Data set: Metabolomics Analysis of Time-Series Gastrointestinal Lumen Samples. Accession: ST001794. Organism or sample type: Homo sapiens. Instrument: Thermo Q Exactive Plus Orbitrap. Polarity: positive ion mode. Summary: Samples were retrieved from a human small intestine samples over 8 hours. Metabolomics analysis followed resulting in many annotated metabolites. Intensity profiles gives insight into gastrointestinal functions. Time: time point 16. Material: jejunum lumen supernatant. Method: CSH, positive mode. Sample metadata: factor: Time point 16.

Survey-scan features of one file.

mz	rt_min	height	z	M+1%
214.1165	4.27	1.3e5	-	-
214.1469	4.28	6.9e5	-	-
712.5541	4.28	1.9e5	1	54
420.8868	4.29	2.1e5	-	-
472.9042	4.29	1.9e5	-	-
294.9402	4.29	1.6e5	-	-
340.3590	4.30	2.0e5	-	-
337.2751	4.31	2.2e5	-	-
784.5607	4.32	1.3e5	-	-
138.1283	4.32	1.4e5	-	-
677.3184	4.32	1.3e5	-	-
366.3745	4.33	7.7e5	1	28
678.5091	4.33	1.3e5	-	-
130.1617	4.33	1.2e5	-	-
609.3311	4.33	1.2e5	-	-
457.3906	4.34	6.4e5	1	28
214.0748	4.34	5.0e5	-	-
751.3237	4.34	1.4e5	-	-
315.2114	4.34	1.3e5	-	-
769.5018	4.34	1.2e5	-	-
135.1021	4.35	5.6e5	-	-
530.4799	4.35	3.6e5	1	30
615.3481	4.35	3.3e5	-	-
537.3335	4.35	3.0e5	1	31
497.3458	4.35	1.2e5	-	-
139.1235	4.35	6.3e5	-	-
748.5572	4.35	5.2e5	1	59
869.6520	4.35	4.6e5	1	56
496.3500	4.35	3.7e5	-	-
582.3735	4.35	3.3e5	1	36
624.4204	4.35	2.6e5	-	-
710.4943	4.35	1.7e5	-	-
422.3283	4.35	1.6e5	-	-
537.3140	4.35	1.5e5	-	-
711.4982	4.35	1.5e5	-	-
764.5471	4.35	1.3e5	1	41
810.5764	4.36	6.0e5	1	48
466.3005	4.36	3.1e5	-	-
638.4360	4.36	2.5e5	1	52
765.5843	4.36	2.1e5	1	42
747.5194	4.36	2.1e5	-	-
815.5320	4.36	2.0e5	-	-
472.4744	4.36	1.9e5	-	-
447.3486	4.37	7.1e5	-	-
925.7527	4.37	4.9e5	1	54
492.4410	4.37	3.4e5	-	-
214.1130	4.37	1.7e5	-	-
214.0644	4.38	1.9e5	-	-
450.3606	4.38	1.5e5	-	-
159.0272	4.38	1.3e5	-	-
472.4380	4.39	5.9e5	1	29
214.0350	4.39	5.7e5	-	-
705.5801	4.39	3.4e5	1	52
444.4066	4.39	3.3e5	1	31
449.3619	4.39	2.9e5	-	-
704.5258	4.39	1.8e5	-	-
514.4851	4.39	1.6e5	-	-
390.3382	4.40	5.2e5	1	33
427.3799	4.40	3.0e5	-	-
435.3963	4.40	2.9e5	1	43
518.4588	4.40	1.6e5	-	-
430.2455	4.40	1.2e5	-	-
532.4747	4.40	1.2e5	-	-
431.3538	4.41	5.1e5	1	29
442.3558	4.41	2.8e5	-	-
476.4117	4.41	1.2e5	-	-
196.1824	4.42	1.7e5	-	-
804.5537	4.42	1.2e5	-	-
214.1491	4.42	6.9e5	-	-
575.5064	4.42	2.0e5	-	-
210.0593	4.42	1.2e5	-	-
453.3357	4.42	1.1e5	-	-
852.5638	4.43	2.1e5	1	37
772.5523	4.44	6.7e5	1	46
414.3020	4.44	3.5e5	1	33
759.6278	4.44	2.7e5	1	67
754.5416	4.44	1.8e5	-	-
736.5519	4.45	5.0e5	1	51
758.5342	4.45	4.2e5	1	36
692.5257	4.45	1.6e5	-	-
548.4696	4.45	1.9e5	-	-
696.5589	4.45	1.2e5	-	-
239.2257	4.45	1.2e5	-	-
808.5735	4.46	2.3e5	1	56
469.3308	4.47	5.5e5	1	35
139.1235	4.47	5.3e5	-	-
534.4540	4.47	3.8e5	1	41
448.3521	4.47	2.4e5	-	-
549.4731	4.47	1.3e5	-	-
217.1058	4.47	1.3e5	-	-
441.3358	4.47	1.3e5	-	-
288.9233	4.48	5.2e5	-	-
352.8991	4.49	2.0e5	-	-
774.5655	4.49	1.9e5	1	23
278.8945	4.49	1.6e5	-	-
803.5468	4.49	1.6e5	1	81
488.8746	4.50	1.3e5	-	-
462.1485	4.51	4.6e5	1	42
158.9647	4.51	2.5e5	-	-
294.9401	4.51	2.2e5	-	-
214.0668	4.51	1.4e5	-	-
196.2199	4.52	1.2e5	-	-
688.5540	4.52	4.6e5	1	51
196.1622	4.52	1.4e5	-	-
730.5409	4.53	2.9e5	1	51
762.5052	4.53	1.5e5	-	-
721.5879	4.53	1.2e5	-	-
718.5412	4.54	8.0e5	1	45
744.5566	4.54	2.8e5	1	45
196.1810	4.54	1.7e5	-	-
308.2964	4.54	1.6e5	-	-
740.5229	4.55	1.8e5	1	22
142.0044	4.56	3.3e5	-	-
570.5493	4.56	1.8e5	1	21
214.1130	4.56	1.5e5	-	-
197.1682	4.56	1.1e5	-	-
139.1235	4.56	6.5e5	-	-
214.0713	4.56	2.5e5	-	-
808.5742	4.57	4.8e5	1	40
759.6272	4.57	2.2e5	1	55
494.4130	4.58	1.8e5	-	-
422.3282	4.58	1.3e5	-	-
801.6746	4.58	1.2e5	-	-
736.5521	4.58	7.2e5	1	44
758.5336	4.58	4.6e5	1	52
414.3016	4.58	1.9e5	1	24
826.5216	4.58	1.8e5	-	-
531.4100	4.59	9.0e5	1	38
618.5152	4.59	3.7e5	1	37
696.5594	4.59	3.6e5	1	43
632.5314	4.59	3.1e5	1	43
553.3921	4.60	7.3e5	1	42
214.1468	4.60	6.6e5	-	-
576.4686	4.60	4.6e5	1	39
214.0365	4.60	4.0e5	-	-
398.8992	4.61	1.2e5	2	34
138.1283	4.61	1.2e5	-	-
214.1510	4.62	4.3e5	-	-
159.0272	4.62	1.3e5	-	-
214.0645	4.62	1.3e5	-	-
608.8791	4.62	1.3e5	-	-
130.1617	4.62	1.2e5	-	-
430.9154	4.64	3.7e5	-	-
806.5735	4.65	5.4e5	1	62
802.5392	4.65	3.2e5	-	-
734.5806	4.65	3.0e5	1	45
320.2574	4.65	2.9e5	-	-
803.5460	4.65	2.8e5	-	-
420.8868	4.65	2.2e5	-	-
801.5524	4.65	2.2e5	-	-
214.9576	4.66	1.6e5	-	-
196.1803	4.66	1.6e5	-	-
786.5758	4.67	4.7e5	1	52
791.5308	4.67	1.3e5	-	-
218.0853	4.67	1.2e5	-	-
214.0677	4.68	1.3e5	-	-
214.0363	4.68	3.6e5	-	-
226.2178	4.68	2.6e5	-	-
385.3481	4.69	6.6e5	1	29
368.3902	4.69	1.4e5	-	-
339.2909	4.70	1.3e5	-	-
755.5599	4.71	1.8e5	-	-
850.2550	4.71	1.5e5	1	72
142.0044	4.72	3.4e5	-	-
411.3640	4.72	2.3e5	-	-
424.8984	4.72	1.7e5	-	-
466.8871	4.72	1.2e5	-	-
717.5948	4.73	6.3e5	1	45
214.1504	4.73	5.2e5	-	-
214.0747	4.73	4.8e5	-	-
139.1235	4.74	6.6e5	-	-
214.0340	4.74	6.3e5	-	-
963.6065	4.74	3.2e5	1	68
449.3395	4.74	2.8e5	1	35
978.7649	4.74	2.4e5	1	55
716.5708	4.74	2.4e5	-	-
214.0677	4.74	2.3e5	-	-
415.2741	4.74	1.9e5	-	-
213.2288	4.74	1.7e5	-	-
336.2522	4.74	1.7e5	-	-
805.5574	4.74	1.5e5	-	-
198.1966	4.74	1.3e5	-	-
512.5058	4.75	7.3e5	1	36
788.6312	4.75	6.8e5	1	49
429.2419	4.75	4.9e5	-	-
738.5521	4.75	4.2e5	1	30
983.7213	4.75	2.7e5	1	73
958.6513	4.75	2.5e5	1	59
636.4992	4.75	2.1e5	1	22
768.5571	4.75	2.0e5	1	53
812.5907	4.75	2.0e5	1	35
810.6132	4.75	1.5e5	-	-
196.1809	4.75	1.5e5	-	-
540.5015	4.75	1.4e5	-	-
339.3466	4.75	1.2e5	-	-
362.9277	4.75	4.1e5	-	-
214.1167	4.76	1.4e5	-	-
218.9207	4.78	1.6e5	-	-
430.2454	4.78	1.6e5	-	-
472.9041	4.79	1.9e5	-	-
196.1601	4.79	1.7e5	-	-
142.1596	4.81	1.2e5	-	-
158.0200	4.81	1.1e5	-	-
703.5778	4.82	8.3e5	1	45
846.5274	4.82	3.3e5	1	70
540.8917	4.82	1.6e5	-	-
614.4114	4.82	1.2e5	-	-
336.2522	4.83	1.5e5	-	-
725.5597	4.83	1.3e5	-	-
131.1635	4.84	5.1e5	-	-
210.0592	4.84	1.2e5	-	-
884.6113	4.85	2.7e5	1	60
214.0644	4.87	2.2e5	-	-
896.5428	4.87	2.1e5	-	-
196.1803	4.87	1.7e5	-	-
198.1967	4.87	1.5e5	-	-
422.3283	4.87	1.3e5	-	-
214.1199	4.87	1.3e5	-	-
862.6291	4.88	6.7e5	1	65
577.5221	4.88	2.7e5	-	-
837.5517	4.88	1.1e5	-	-
135.1021	4.88	5.1e5	-	-
854.5790	4.88	2.1e5	-	-
304.1785	4.88	1.7e5	-	-
239.2257	4.88	1.3e5	-	-
346.8825	4.88	1.2e5	-	-
214.1449	4.89	5.1e5	-	-
281.2682	4.89	1.3e5	-	-
214.0347	4.90	7.5e5	-	-
214.1096	4.90	3.6e5	-	-
804.5550	4.90	3.2e5	1	52
201.6395	4.90	2.6e5	-	-
796.5110	4.90	1.6e5	-	-
201.6455	4.90	1.6e5	-	-
201.8906	4.90	1.3e5	-	-
196.1210	4.90	1.2e5	-	-
728.5233	4.91	8.3e5	1	39
880.5948	4.91	5.5e5	1	46
744.5570	4.91	3.3e5	1	45
755.5600	4.91	3.2e5	-	-
140.0687	4.91	3.1e5	-	-
718.5408	4.91	2.5e5	-	-
863.5681	4.91	2.5e5	1	60
578.5178	4.91	1.7e5	-	-
176.6321	4.91	1.6e5	-	-
184.0741	4.91	1.6e5	-	-
780.5561	4.91	1.4e5	-	-
159.0273	4.91	1.3e5	-	-
887.5684	4.92	8.4e5	1	50
142.0043	4.92	3.6e5	-	-
220.9352	4.92	3.0e5	-	-
429.3741	4.92	2.6e5	1	45
796.5953	4.92	2.3e5	1	50
664.5538	4.92	1.3e5	-	-
576.5014	4.92	1.3e5	-	-
909.5506	4.93	7.8e5	1	54
777.5863	4.93	4.6e5	1	26
236.1685	4.93	4.5e5	-	-
885.5500	4.93	2.6e5	1	42
297.2914	4.93	1.8e5	-	-
509.4042	4.93	1.4e5	1	39
747.6099	4.93	1.4e5	-	-
794.5726	4.93	1.2e5	-	-
237.0773	4.93	1.2e5	-	-
170.1181	4.93	1.2e5	-	-
832.5892	4.94	5.9e5	1	51
655.5286	4.94	5.0e5	1	48
677.5103	4.94	3.9e5	1	49
658.5105	4.94	1.6e5	-	-
448.3521	4.94	1.2e5	-	-
241.1745	4.95	2.3e5	-	-
298.2752	4.95	1.9e5	-	-
672.5548	4.95	1.7e5	-	-
494.4132	4.95	1.7e5	-	-
294.2440	4.95	1.5e5	-	-
414.3023	4.95	1.2e5	-	-
263.2384	4.95	1.1e5	-	-
625.5540	4.95	7.1e5	1	48
733.6108	4.95	3.9e5	1	68
356.9108	4.95	2.5e5	-	-
580.5322	4.95	2.0e5	-	-
366.3747	4.95	1.4e5	-	-
647.5271	4.95	1.3e5	-	-
772.5975	4.96	5.6e5	1	56
216.9236	4.96	3.7e5	-	-
472.9039	4.96	1.7e5	-	-
355.2857	4.96	1.7e5	-	-
339.3465	4.96	1.4e5	-	-
397.3823	4.96	1.2e5	-	-
225.2102	4.97	1.9e5	-	-
304.1774	4.97	1.5e5	-	-
359.3285	4.97	1.5e5	-	-
183.1360	4.97	1.3e5	-	-
214.0317	4.98	6.7e5	1	11
770.5730	4.98	5.3e5	1	49
777.5515	4.98	4.7e5	1	59
214.1165	4.98	1.6e5	-	-
754.5389	4.98	8.4e5	1	49
822.5266	4.98	2.6e5	1	52
416.3655	4.98	2.3e5	1	43
420.8867	4.98	2.0e5	-	-
214.0678	4.98	1.7e5	-	-
626.4838	4.98	1.7e5	-	-
214.1458	4.99	6.3e5	-	-
598.4525	4.99	1.3e5	-	-
158.0352	4.99	1.3e5	-	-
196.1811	5.00	1.9e5	-	-
603.4078	5.01	1.5e5	-	-
535.4377	5.03	2.9e5	1	42
580.4962	5.03	1.8e5	1	61
862.5142	5.03	1.7e5	-	-
872.5429	5.03	7.0e5	1	44
142.0043	5.03	2.9e5	-	-
940.5307	5.03	1.4e5	-	-
195.6453	5.03	1.2e5	-	-
195.6396	5.04	1.9e5	-	-
805.0559	5.04	1.3e5	-	-
418.3693	5.06	6.1e5	1	28
705.5932	5.06	4.6e5	1	41
429.2416	5.06	3.5e5	-	-
494.5679	5.06	1.7e5	1	52
415.2743	5.06	1.6e5	-	-
820.5289	5.06	1.4e5	1	57
505.4745	5.06	1.3e5	-	-
215.1058	5.06	1.2e5	-	-
463.4278	5.06	3.6e5	1	36
722.5576	5.07	2.4e5	1	51
805.6122	5.07	1.4e5	1	67
159.0272	5.08	1.4e5	-	-
318.2417	5.09	1.9e5	-	-
898.5570	5.09	1.4e5	-	-
830.5703	5.10	4.8e5	1	51
865.5251	5.10	1.6e5	-	-
416.3748	5.10	1.3e5	-	-
130.1617	5.10	1.2e5	-	-
848.5421	5.12	8.6e5	1	49
797.5332	5.12	4.2e5	-	-
796.5293	5.12	2.3e5	-	-
189.8904	5.12	2.3e5	-	-
799.5338	5.12	2.0e5	-	-
828.5544	5.12	1.6e5	-	-
876.0522	5.12	1.5e5	-	-
781.0560	5.12	1.4e5	-	-
749.0733	5.12	1.4e5	-	-
823.5374	5.12	1.3e5	-	-
817.6299	5.12	1.2e5	-	-
1497.1387	5.12	5.9e5	1	98
189.6395	5.12	4.7e5	-	-
756.5539	5.12	3.8e5	1	57
721.5607	5.12	2.9e5	-	-
189.6449	5.12	2.8e5	-	-
1127.8510	5.12	2.4e5	1	69
802.6087	5.12	2.4e5	-	-
769.0550	5.12	2.2e5	2	97
1152.8534	5.12	2.2e5	2	69
774.5722	5.12	2.0e5	-	-
1517.1360	5.12	1.6e5	-	-
125.0002	5.12	1.6e5	-	-
760.0642	5.13	8.3e5	1	51
1131.8639	5.13	3.7e5	2	141
770.5702	5.13	2.2e5	1	72
939.6044	5.13	1.9e5	-	-
736.5653	5.13	1.8e5	2	64
1126.8472	5.13	1.5e5	-	-
189.8956	5.13	1.5e5	-	-
214.0338	5.14	6.8e5	-	-
1118.3586	5.14	5.4e5	2	141
142.0042	5.14	3.1e5	-	-
934.6493	5.14	2.3e5	1	35
1087.3817	5.14	1.5e5	-	-
1434.1782	5.15	7.2e5	1	82
755.5490	5.15	7.1e5	-	-
1097.8692	5.15	7.0e5	2	135
773.5692	5.15	5.9e5	2	86
214.1062	5.15	5.5e5	-	-
1475.1575	5.15	4.7e5	1	98
179.6507	5.15	3.9e5	-	-
717.2423	5.15	3.3e5	1	47
842.0596	5.15	3.1e5	2	61
1456.6610	5.15	3.0e5	-	-
749.5752	5.15	2.4e5	-	-
1128.3530	5.15	1.9e5	2	89
803.5498	5.15	1.8e5	-	-
762.5822	5.15	1.8e5	-	-
717.9292	5.15	1.4e5	-	-
179.8967	5.15	1.2e5	-	-
184.0741	5.15	7.3e5	-	-
179.6456	5.15	5.7e5	-	-
214.1130	5.15	2.9e5	-	-
1166.3577	5.15	2.7e5	-	-
625.5543	5.15	2.4e5	-	-
184.8904	5.15	2.3e5	-	-
816.6259	5.15	2.1e5	-	-
718.9557	5.15	1.7e5	-	-
427.3950	5.15	1.7e5	-	-
728.5835	5.15	1.6e5	-	-
805.0559	5.15	1.6e5	-	-
184.8954	5.15	1.4e5	-	-
768.5554	5.16	3.3e5	-	-
808.0647	5.16	3.2e5	-	-
